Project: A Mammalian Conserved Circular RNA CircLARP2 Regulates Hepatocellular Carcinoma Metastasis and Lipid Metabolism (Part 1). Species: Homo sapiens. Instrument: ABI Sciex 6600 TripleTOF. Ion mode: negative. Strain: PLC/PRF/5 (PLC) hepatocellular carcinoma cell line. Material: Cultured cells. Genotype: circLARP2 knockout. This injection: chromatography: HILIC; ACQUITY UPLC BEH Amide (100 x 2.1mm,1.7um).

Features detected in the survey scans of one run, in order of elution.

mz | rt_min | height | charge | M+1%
119.055 | 6.35 | 1.4e3 | - | -
184.074 | 6.35 | 1.3e3 | - | -
147.031 | 6.35 | 1.1e3 | - | -
168.077 | 6.36 | 9.7e3 | - | -
165.040 | 6.36 | 8.6e3 | 1 | 15
128.036 | 6.36 | 7.4e3 | - | -
87.009 | 6.36 | 7.1e3 | - | -
125.024 | 6.36 | 7.1e3 | - | -
196.052 | 6.36 | 6.0e3 | 1 | 24
217.030 | 6.36 | 5.4e3 | - | -
178.500 | 6.36 | 5.0e3 | - | -
267.097 | 6.36 | 4.9e3 | - | -
280.101 | 6.36 | 4.7e3 | - | -
244.164 | 6.36 | 4.6e3 | - | -
598.211 | 6.36 | 4.3e3 | 1 | 33
225.099 | 6.36 | 4.1e3 | - | -
331.040 | 6.36 | 4.1e3 | - | -
162.076 | 6.36 | 4.1e3 | - | -
344.103 | 6.36 | 3.9e3 | - | -
129.019 | 6.36 | 3.8e3 | - | -
611.139 | 6.36 | 3.5e3 | - | -
281.088 | 6.36 | 2.6e3 | - | -
516.203 | 6.36 | 2.5e3 | - | -
355.232 | 6.36 | 2.3e3 | - | -
276.141 | 6.36 | 2.1e3 | - | -
132.083 | 6.36 | 2.0e3 | - | -
97.029 | 6.36 | 2.0e3 | - | -
329.149 | 6.36 | 1.7e3 | - | -
365.089 | 6.36 | 1.5e3 | - | -
72.993 | 6.36 | 1.3e3 | - | -
159.029 | 6.37 | 7.9e3 | - | -
137.036 | 6.37 | 7.2e3 | - | -
93.045 | 6.37 | 6.1e3 | - | -
145.063 | 6.37 | 5.3e3 | - | -
547.172 | 6.37 | 2.1e3 | - | -
176.047 | 6.37 | 2.0e3 | - | -
220.084 | 6.37 | 1.9e3 | - | -
732.373 | 6.37 | 1.5e3 | - | -
497.178 | 6.37 | 1.1e3 | - | -
333.059 | 6.38 | 9.3e3 | 1 | 16
374.089 | 6.38 | 4.8e3 | - | -
136.050 | 6.38 | 3.0e3 | - | -
593.270 | 6.38 | 2.9e3 | 1 | 42
71.014 | 6.38 | 2.2e3 | - | -
115.002 | 6.38 | 2.0e3 | - | -
341.145 | 6.38 | 1.7e3 | - | -
315.170 | 6.38 | 1.5e3 | - | -
365.048 | 6.38 | 1.3e3 | - | -
484.142 | 6.39 | 7.3e3 | - | -
658.200 | 6.39 | 5.9e3 | - | -
110.074 | 6.39 | 2.9e3 | - | -
246.115 | 6.39 | 2.6e3 | - | -
628.138 | 6.39 | 2.1e3 | - | -
604.124 | 6.39 | 1.9e3 | - | -
394.118 | 6.39 | 1.4e3 | - | -
335.073 | 6.39 | 1.2e3 | - | -
299.028 | 6.41 | 6.1e3 | - | -
62.964 | 6.41 | 3.4e3 | - | -
413.078 | 6.41 | 1.3e3 | - | -
467.064 | 6.42 | 9.6e3 | - | -
128.034 | 6.42 | 4.6e3 | - | -
236.030 | 6.42 | 4.5e3 | - | -
296.052 | 6.42 | 3.8e3 | - | -
289.108 | 6.42 | 2.0e3 | - | -
1178.168 | 6.42 | 1.7e3 | 1 | 59
219.176 | 6.42 | 1.5e3 | - | -
305.068 | 6.42 | 1.4e3 | - | -
1162.204 | 6.43 | 8.5e3 | - | -
473.273 | 6.43 | 7.4e3 | 1 | 30
429.105 | 6.43 | 5.9e3 | - | -
941.150 | 6.43 | 4.5e3 | 1 | 32
903.177 | 6.43 | 3.7e3 | 1 | 38
473.059 | 6.43 | 1.9e3 | - | -
89.024 | 6.43 | 1.7e3 | - | -
825.480 | 6.43 | 1.7e3 | 1 | 57
506.055 | 6.43 | 1.4e3 | - | -
980.136 | 6.43 | 1.2e3 | - | -
743.101 | 6.43 | 1.1e3 | - | -
588.103 | 6.44 | 3.5e3 | 1 | 22
704.094 | 6.44 | 3.3e3 | - | -
200.054 | 6.44 | 3.1e3 | - | -
919.149 | 6.44 | 2.4e3 | - | -
533.081 | 6.44 | 1.7e3 | - | -
217.053 | 6.44 | 1.6e3 | - | -
139.050 | 6.44 | 1.3e3 | - | -
449.673 | 6.44 | 1.1e3 | - | -
217.000 | 6.45 | 2.4e3 | - | -
468.064 | 6.45 | 1.6e3 | - | -
403.195 | 6.45 | 1.2e3 | - | -
201.025 | 6.45 | 1.1e3 | - | -
495.159 | 6.45 | 1.1e3 | - | -
645.205 | 6.46 | 2.0e3 | - | -
225.016 | 6.46 | 2.0e3 | - | -
354.054 | 6.46 | 1.7e3 | - | -
419.060 | 6.46 | 1.4e3 | - | -
614.220 | 6.46 | 1.4e3 | - | -
299.025 | 6.47 | 4.9e3 | - | -
99.008 | 6.47 | 4.6e3 | - | -
666.099 | 6.47 | 1.6e3 | - | -
407.079 | 6.47 | 1.6e3 | - | -
338.048 | 6.48 | 5.1e3 | - | -
529.157 | 6.48 | 1.9e3 | - | -
245.077 | 6.48 | 1.1e3 | - | -
341.111 | 6.49 | 1.5e3 | - | -
139.001 | 6.49 | 1.3e3 | - | -
496.179 | 6.51 | 9.3e3 | 1 | 24
377.085 | 6.51 | 4.2e3 | - | -
522.044 | 6.51 | 3.9e3 | 1 | 26
409.118 | 6.51 | 1.8e3 | - | -
672.029 | 6.51 | 1.6e3 | - | -
529.163 | 6.51 | 1.6e3 | - | -
413.019 | 6.51 | 1.5e3 | - | -
565.080 | 6.51 | 1.4e3 | - | -
691.219 | 6.51 | 1.1e3 | - | -
656.052 | 6.52 | 8.7e3 | 1 | 29
316.533 | 6.52 | 5.3e3 | - | -
404.104 | 6.52 | 3.0e3 | 1 | 22
328.048 | 6.52 | 2.7e3 | - | -
505.098 | 6.52 | 1.6e3 | - | -
359.165 | 6.53 | 5.6e3 | - | -
202.076 | 6.53 | 3.3e3 | - | -
365.051 | 6.53 | 1.6e3 | - | -
536.220 | 6.53 | 1.2e3 | - | -
193.035 | 6.54 | 7.9e3 | 1 | 10
359.169 | 6.54 | 5.8e3 | 1 | 20
93.046 | 6.54 | 5.6e3 | 1 | 5
370.084 | 6.54 | 4.8e3 | - | -
136.053 | 6.54 | 2.4e3 | - | -
87.046 | 6.54 | 2.3e3 | - | -
520.231 | 6.54 | 2.2e3 | 1 | 36
135.028 | 6.54 | 1.3e3 | - | -
239.040 | 6.55 | 6.9e3 | 1 | 10
332.113 | 6.55 | 6.4e3 | - | -
176.044 | 6.55 | 4.2e3 | - | -
343.125 | 6.55 | 4.0e3 | - | -
498.190 | 6.55 | 2.5e3 | - | -
110.072 | 6.55 | 2.4e3 | - | -
136.050 | 6.55 | 2.0e3 | - | -
372.106 | 6.55 | 1.3e3 | - | -
449.189 | 6.56 | 3.3e3 | - | -
295.101 | 6.56 | 2.3e3 | - | -
347.087 | 6.56 | 1.4e3 | - | -
138.019 | 6.56 | 1.3e3 | - | -
156.067 | 6.56 | 1.1e3 | - | -
505.216 | 6.57 | 1.6e3 | - | -
499.215 | 6.57 | 1.4e3 | - | -
274.141 | 6.57 | 1.2e3 | - | -
505.223 | 6.59 | 1.9e3 | - | -
378.095 | 6.59 | 1.3e3 | - | -
245.115 | 6.60 | 4.3e3 | 1 | 14
365.105 | 6.60 | 3.0e3 | - | -
624.350 | 6.60 | 2.0e3 | - | -
321.128 | 6.61 | 2.2e3 | - | -
100.076 | 6.61 | 1.1e3 | - | -
378.102 | 6.62 | 1.3e3 | - | -
165.042 | 6.63 | 1.7e3 | - | -
418.184 | 6.64 | 7.3e3 | 1 | 18
263.070 | 6.64 | 5.0e3 | - | -
211.083 | 6.64 | 3.8e3 | - | -
375.017 | 6.64 | 2.8e3 | - | -
425.080 | 6.64 | 2.7e3 | - | -
395.064 | 6.64 | 2.0e3 | - | -
581.331 | 6.64 | 1.8e3 | 1 | 51
566.038 | 6.64 | 1.4e3 | - | -
458.188 | 6.64 | 1.1e3 | - | -
267.072 | 6.65 | 7.5e3 | 1 | 14
394.148 | 6.65 | 7.2e3 | - | -
359.045 | 6.65 | 6.8e3 | - | -
528.082 | 6.65 | 2.5e3 | - | -
709.402 | 6.65 | 2.4e3 | - | -
375.188 | 6.65 | 2.4e3 | 1 | 20
324.096 | 6.65 | 2.4e3 | - | -
550.060 | 6.65 | 2.3e3 | - | -
404.166 | 6.65 | 1.6e3 | - | -
299.098 | 6.65 | 1.5e3 | - | -
488.157 | 6.65 | 1.3e3 | - | -
719.096 | 6.65 | 1.1e3 | - | -
337.065 | 6.67 | 8.1e3 | 1 | 16
259.009 | 6.67 | 1.6e3 | - | -
191.020 | 6.67 | 1.2e3 | - | -
173.501 | 6.68 | 5.6e3 | - | -
71.012 | 6.68 | 3.2e3 | - | -
145.595 | 6.68 | 2.7e3 | - | -
378.149 | 6.68 | 1.7e3 | - | -
578.056 | 6.68 | 1.5e3 | - | -
403.013 | 6.68 | 1.4e3 | - | -
168.028 | 6.69 | 9.8e3 | - | -
112.040 | 6.69 | 8.5e3 | - | -
387.043 | 6.69 | 3.9e3 | - | -
70.030 | 6.69 | 2.5e3 | - | -
177.046 | 6.69 | 1.4e3 | - | -
381.021 | 6.69 | 1.3e3 | - | -
318.030 | 6.69 | 1.1e3 | - | -
196.072 | 6.69 | 1.1e3 | - | -
275.092 | 6.70 | 5.9e3 | - | -
116.035 | 6.70 | 5.6e3 | - | -
365.056 | 6.70 | 4.1e3 | - | -
393.052 | 6.70 | 3.2e3 | - | -
415.032 | 6.70 | 3.0e3 | 1 | 17
385.031 | 6.70 | 1.2e3 | - | -
173.504 | 6.71 | 5.3e3 | - | -
435.173 | 6.71 | 4.7e3 | - | -
187.072 | 6.72 | 7.5e3 | - | -
213.051 | 6.72 | 3.5e3 | - | -
157.122 | 6.72 | 2.3e3 | - | -
303.052 | 6.72 | 1.8e3 | - | -
259.005 | 6.72 | 1.1e3 | - | -
288.120 | 6.73 | 2.6e3 | - | -
188.985 | 6.73 | 1.9e3 | - | -
318.082 | 6.73 | 1.3e3 | - | -
371.191 | 6.73 | 1.3e3 | - | -
400.096 | 6.73 | 1.1e3 | - | -
784.152 | 6.74 | 7.6e3 | 1 | 34
311.100 | 6.74 | 3.1e3 | - | -
241.015 | 6.74 | 3.0e3 | - | -
456.220 | 6.74 | 2.7e3 | 1 | 34
250.009 | 6.74 | 2.0e3 | - | -
806.138 | 6.74 | 1.7e3 | - | -
251.003 | 6.75 | 7.9e3 | 1 | 11
257.079 | 6.75 | 6.3e3 | - | -
247.040 | 6.75 | 4.6e3 | - | -
171.138 | 6.75 | 1.6e3 | - | -
85.029 | 6.75 | 1.5e3 | - | -
103.039 | 6.75 | 1.5e3 | - | -
806.127 | 6.75 | 1.4e3 | - | -
169.061 | 6.75 | 1.1e3 | - | -
143.107 | 6.75 | 1.1e3 | - | -
331.162 | 6.76 | 6.2e3 | - | -
101.025 | 6.76 | 1.4e3 | - | -
165.040 | 6.76 | 1.4e3 | - | -
196.054 | 6.76 | 1.2e3 | - | -
563.259 | 6.76 | 1.1e3 | - | -
301.065 | 6.78 | 3.0e3 | - | -
767.369 | 6.78 | 1.6e3 | - | -
214.052 | 6.79 | 1.2e3 | - | -
287.053 | 6.79 | 1.1e3 | - | -
472.241 | 6.80 | 8.2e3 | 1 | 24
217.004 | 6.80 | 2.6e3 | - | -
680.302 | 6.80 | 1.6e3 | 1 | 33
673.232 | 6.80 | 1.6e3 | 1 | 32
512.161 | 6.80 | 1.3e3 | - | -
432.208 | 6.80 | 1.1e3 | - | -
633.085 | 6.81 | 6.5e3 | 1 | 30
686.100 | 6.81 | 5.9e3 | 1 | 33
655.069 | 6.81 | 2.3e3 | 1 | 31
364.120 | 6.81 | 2.2e3 | - | -
209.022 | 6.81 | 1.8e3 | - | -
306.076 | 6.81 | 1.7e3 | 1 | 17
345.141 | 6.81 | 1.7e3 | - | -
421.157 | 6.83 | 3.5e3 | - | -
183.040 | 6.83 | 2.3e3 | 1 | 11
190.071 | 6.83 | 1.1e3 | - | -
718.130 | 6.84 | 3.8e3 | - | -
508.110 | 6.84 | 1.3e3 | - | -
187.108 | 6.85 | 1.5e3 | - | -
506.210 | 6.87 | 8.2e3 | 1 | 25
199.072 | 6.87 | 3.5e3 | 1 | 14
232.098 | 6.87 | 2.6e3 | - | -
515.236 | 6.87 | 2.4e3 | 1 | 29
239.065 | 6.87 | 2.4e3 | 1 | 21
157.123 | 6.87 | 2.0e3 | - | -
586.270 | 6.87 | 1.2e3 | 1 | 36
217.083 | 6.88 | 9.7e3 | - | -
142.050 | 6.88 | 3.3e3 | - | -
239.062 | 6.88 | 2.4e3 | 1 | 21
182.045 | 6.88 | 2.0e3 | - | -
93.046 | 6.88 | 1.7e3 | - | -
116.071 | 6.88 | 1.3e3 | - | -
94.981 | 6.89 | 1.1e3 | - | -
634.071 | 6.90 | 3.9e3 | 1 | 25
656.052 | 6.90 | 1.3e3 | - | -
595.143 | 6.90 | 1.3e3 | - | -
536.223 | 6.92 | 6.9e3 | 1 | 23
376.103 | 6.92 | 5.1e3 | 1 | 15
685.393 | 6.92 | 1.9e3 | 1 | 44
110.072 | 6.92 | 1.1e3 | - | -
333.060 | 6.93 | 6.7e3 | 1 | 12
536.219 | 6.93 | 6.4e3 | 1 | 25
177.035 | 6.93 | 5.8e3 | 1 | 6
376.098 | 6.93 | 5.1e3 | 1 | 15
773.384 | 6.93 | 4.7e3 | 1 | 39
671.327 | 6.93 | 3.0e3 | 1 | 32
501.220 | 6.93 | 1.5e3 | 1 | 37
377.040 | 6.93 | 1.3e3 | - | -
391.146 | 6.94 | 6.7e3 | 1 | 14
272.053 | 6.94 | 5.9e3 | - | -
610.061 | 6.94 | 3.2e3 | 1 | 20
632.050 | 6.94 | 1.2e3 | 1 | 28
254.991 | 6.95 | 3.7e3 | - | -
259.024 | 6.95 | 1.5e3 | - | -
310.076 | 6.97 | 1.7e3 | - | -
331.114 | 6.98 | 5.2e3 | 1 | 20
392.092 | 6.98 | 3.2e3 | 1 | 19
484.165 | 6.98 | 2.1e3 | 1 | 33
137.035 | 6.98 | 2.0e3 | - | -
402.152 | 6.98 | 1.8e3 | - | -
555.203 | 6.98 | 1.8e3 | 1 | 24
239.040 | 6.98 | 1.7e3 | - | -
321.130 | 6.99 | 6.3e3 | 1 | 14
563.034 | 6.99 | 1.8e3 | 1 | 19
411.199 | 6.99 | 1.3e3 | - | -
138.019 | 6.99 | 1.2e3 | - | -
359.128 | 6.99 | 1.1e3 | - | -
679.295 | 7.00 | 1.5e3 | 1 | 36
458.226 | 7.02 | 6.9e3 | 1 | 24
607.189 | 7.02 | 6.8e3 | 1 | 26
580.162 | 7.02 | 4.4e3 | - | -
76.970 | 7.02 | 3.5e3 | - | -
582.168 | 7.02 | 1.7e3 | 1 | 33
581.173 | 7.02 | 1.2e3 | - | -
280.021 | 7.02 | 1.1e3 | - | -
699.261 | 7.02 | 1.1e3 | - | -
175.026 | 7.03 | 3.2e3 | - | -
269.075 | 7.03 | 2.2e3 | - | -
682.095 | 7.03 | 1.4e3 | - | -
582.159 | 7.03 | 1.3e3 | 1 | 45
462.187 | 7.04 | 7.2e3 | - | -
471.183 | 7.04 | 5.2e3 | 1 | 24
229.084 | 7.04 | 1.6e3 | - | -
650.069 | 7.06 | 6.2e3 | 1 | 23
672.051 | 7.06 | 3.1e3 | 1 | 16
572.234 | 7.06 | 1.5e3 | 1 | 26
300.119 | 7.06 | 1.1e3 | - | -
115.004 | 7.07 | 6.1e3 | 1 | 5
171.006 | 7.07 | 3.3e3 | - | -
386.035 | 7.07 | 3.1e3 | - | -
324.531 | 7.07 | 2.7e3 | 2 | 34
274.104 | 7.07 | 1.9e3 | 1 | 13
128.035 | 7.08 | 9.9e3 | - | -
236.988 | 7.08 | 4.3e3 | 1 | 11
554.224 | 7.08 | 1.8e3 | 1 | 25
175.036 | 7.09 | 4.6e3 | - | -
141.066 | 7.09 | 2.8e3 | - | -
511.121 | 7.09 | 2.7e3 | - | -
473.090 | 7.09 | 1.4e3 | - | -
712.142 | 7.09 | 1.2e3 | - | -
71.014 | 7.09 | 1.1e3 | - | -
225.050 | 7.11 | 3.2e3 | - | -
293.083 | 7.11 | 1.4e3 | - | -
85.029 | 7.12 | 7.6e3 | 1 | 5
111.008 | 7.12 | 3.3e3 | - | -
244.102 | 7.12 | 1.7e3 | - | -
436.167 | 7.13 | 5.7e3 | 1 | 21
607.187 | 7.14 | 2.4e3 | - | -
580.166 | 7.14 | 1.4e3 | - | -
304.118 | 7.16 | 4.4e3 | - | -
551.219 | 7.16 | 2.0e3 | 1 | 29
788.224 | 7.16 | 1.8e3 | - | -
158.045 | 7.16 | 1.1e3 | - | -
202.035 | 7.16 | 1.1e3 | - | -
217.085 | 7.18 | 9.3e3 | 1 | 11
234.079 | 7.18 | 2.8e3 | - | -
357.140 | 7.18 | 2.4e3 | 1 | 21
379.086 | 7.18 | 1.5e3 | - | -
388.172 | 7.18 | 1.3e3 | - | -
155.045 | 7.18 | 1.2e3 | - | -
558.253 | 7.19 | 2.9e3 | 1 | 36
563.231 | 7.19 | 2.4e3 | 1 | 27
462.184 | 7.19 | 2.1e3 | 1 | 21
365.072 | 7.19 | 2.0e3 | - | -
399.043 | 7.19 | 1.6e3 | - | -
215.067 | 7.19 | 1.4e3 | - | -
248.973 | 7.19 | 1.2e3 | - | -
94.980 | 7.19 | 1.1e3 | - | -
876.316 | 7.21 | 3.5e3 | - | -
297.038 | 7.21 | 2.6e3 | - | -
509.046 | 7.21 | 1.7e3 | - | -
245.030 | 7.21 | 1.6e3 | - | -
265.009 | 7.21 | 1.3e3 | - | -
242.077 | 7.21 | 1.1e3 | - | -
274.105 | 7.22 | 7.2e3 | - | -
440.133 | 7.22 | 6.6e3 | 1 | 26
175.019 | 7.22 | 2.3e3 | - | -
183.042 | 7.22 | 1.7e3 | - | -
572.273 | 7.22 | 1.5e3 | - | -
584.234 | 7.22 | 1.4e3 | - | -
345.140 | 7.22 | 1.1e3 | - | -
334.125 | 7.23 | 6.2e3 | - | -
283.103 | 7.23 | 5.7e3 | - | -
682.126 | 7.23 | 3.0e3 | - | -
374.156 | 7.23 | 1.8e3 | - | -
387.151 | 7.23 | 1.8e3 | - | -
144.030 | 7.23 | 1.6e3 | - | -
825.373 | 7.23 | 1.2e3 | - | -
759.186 | 7.24 | 5.8e3 | - | -
403.558 | 7.24 | 4.8e3 | - | -
302.994 | 7.24 | 4.6e3 | - | -
247.039 | 7.24 | 4.3e3 | 1 | 15
747.203 | 7.24 | 3.5e3 | - | -
556.140 | 7.24 | 3.4e3 | - | -
188.020 | 7.24 | 2.4e3 | - | -
211.000 | 7.24 | 2.3e3 | - | -
331.044 | 7.24 | 2.2e3 | - | -
491.072 | 7.24 | 2.1e3 | - | -
495.089 | 7.24 | 1.3e3 | - | -
362.979 | 7.24 | 1.2e3 | - | -
830.103 | 7.24 | 1.2e3 | 1 | 36
581.235 | 7.24 | 1.2e3 | - | -
664.121 | 7.26 | 7.3e3 | 1 | 26
191.021 | 7.26 | 3.9e3 | - | -
